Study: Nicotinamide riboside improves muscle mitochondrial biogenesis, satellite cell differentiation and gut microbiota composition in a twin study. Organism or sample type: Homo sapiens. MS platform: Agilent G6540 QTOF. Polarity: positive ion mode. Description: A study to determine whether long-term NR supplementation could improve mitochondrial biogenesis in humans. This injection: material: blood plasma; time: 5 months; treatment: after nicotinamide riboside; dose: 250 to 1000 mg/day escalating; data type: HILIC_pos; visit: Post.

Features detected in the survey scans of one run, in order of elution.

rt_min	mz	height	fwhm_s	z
4.87	828.807	8.3e2	12	-
4.87	1168.742	5.6e2	9	-
4.87	142.097	5.4e2	19	-
4.87	223.217	4.7e2	4	-
4.87	317.192	4.6e2	12	-
4.88	570.457	1.5e3	49	-
4.88	201.111	5.1e2	3	-
4.88	407.332	4.1e2	4	-
4.88	376.315	3.8e2	5	-
4.89	329.997	1.7e3	3	-
4.89	601.947	1.4e3	2	-
4.89	533.958	1.3e3	3	-
4.89	250.178	1.1e3	13	-
4.89	104.053	8.7e2	2	-
4.89	873.896	6.6e2	3	-
4.89	559.517	6.0e2	13	-
4.89	157.133	5.7e2	5	-
4.89	354.895	4.9e2	4	-
4.89	265.115	4.3e2	9	-
4.89	1009.873	4.1e2	4	-
4.90	133.032	1.4e3	3	-
4.90	676.863	6.3e2	9	-
4.90	174.123	5.2e2	12	-
4.90	795.881	4.8e2	2	-
4.90	156.043	4.5e2	7	-
4.90	409.370	4.5e2	6	-
4.90	237.233	4.3e2	9	-
4.90	308.297	4.2e2	3	-
4.90	381.339	3.7e2	6	-
4.91	227.174	6.9e2	5	-
4.91	145.103	4.7e2	4	-
4.91	450.319	4.3e2	11	-
4.92	105.954	8.9e2	13	-
4.92	144.102	8.7e2	7	-
4.92	208.133	6.0e2	13	-
4.92	312.327	5.4e2	26	-
4.93	413.267	1.2e3	15	-
4.93	896.794	9.2e2	12	-
4.93	558.858	5.7e2	7	-
4.93	422.883	5.1e2	12	-
4.93	615.483	4.0e2	12	-
4.93	954.754	3.8e2	8	-
4.94	132.102	1.5e3	16	-
4.94	692.834	1.2e3	6	-
4.94	352.898	1.1e3	10	-
4.94	483.410	7.1e2	13	-
4.94	256.174	5.9e2	4	-
4.94	218.920	5.7e2	12	-
4.94	145.985	5.5e2	11	-
4.94	322.285	4.2e2	16	-
4.94	626.846	3.9e2	7	-
4.94	694.832	3.7e2	11	-
4.95	288.290	1.4e3	11	-
4.95	420.884	1.2e3	9	-
4.95	556.859	1.0e3	11	-
4.95	624.847	9.2e2	11	-
4.95	212.144	6.6e2	11	-
4.95	540.886	5.7e2	6	-
4.95	225.128	5.2e2	4	-
4.95	762.820	4.8e2	9	-
4.95	155.119	4.2e2	5	-
4.96	488.873	1.1e3	10	-
4.96	364.345	7.5e2	7	-
4.96	395.356	7.1e2	16	-
4.96	144.063	4.7e2	9	-
4.96	355.287	4.2e2	6	-
4.97	284.294	1.2e3	14	-
4.97	209.139	5.9e2	10	-
4.97	658.512	5.4e2	13	-
4.97	114.054	4.1e2	13	-
4.97	682.807	4.0e2	9	-
4.98	216.923	1.7e3	9	-
4.98	243.287	6.8e2	25	-
4.98	490.868	5.9e2	6	-
4.98	469.392	5.8e2	10	-
4.98	614.823	4.4e2	3	-
4.98	136.112	4.2e2	13	-
4.99	310.311	1.3e3	20	-
4.99	382.379	8.2e2	13	-
4.99	281.197	5.0e2	13	-
4.99	175.108	4.0e2	7	-
5.00	103.956	1.8e3	12	-
5.00	707.492	6.4e2	17	1
5.00	199.130	5.8e2	17	-
5.00	601.471	3.7e2	12	-
5.01	526.431	1.8e3	126	-
5.01	468.389	1.6e3	30	-
5.01	284.910	7.8e2	27	-
5.01	266.222	6.3e2	8	-
5.01	146.078	4.5e2	6	-
5.02	212.147	9.0e2	15	-
5.02	614.483	8.6e2	40	-
5.02	541.451	4.0e2	20	-
5.03	384.349	6.7e2	4	-
5.03	370.955	5.7e2	4	-
5.03	642.903	4.2e2	4	-
5.03	123.056	3.7e2	4	-
5.04	348.974	1.2e3	4	-
5.04	270.958	8.4e2	4	-
5.04	174.125	6.4e2	4	-
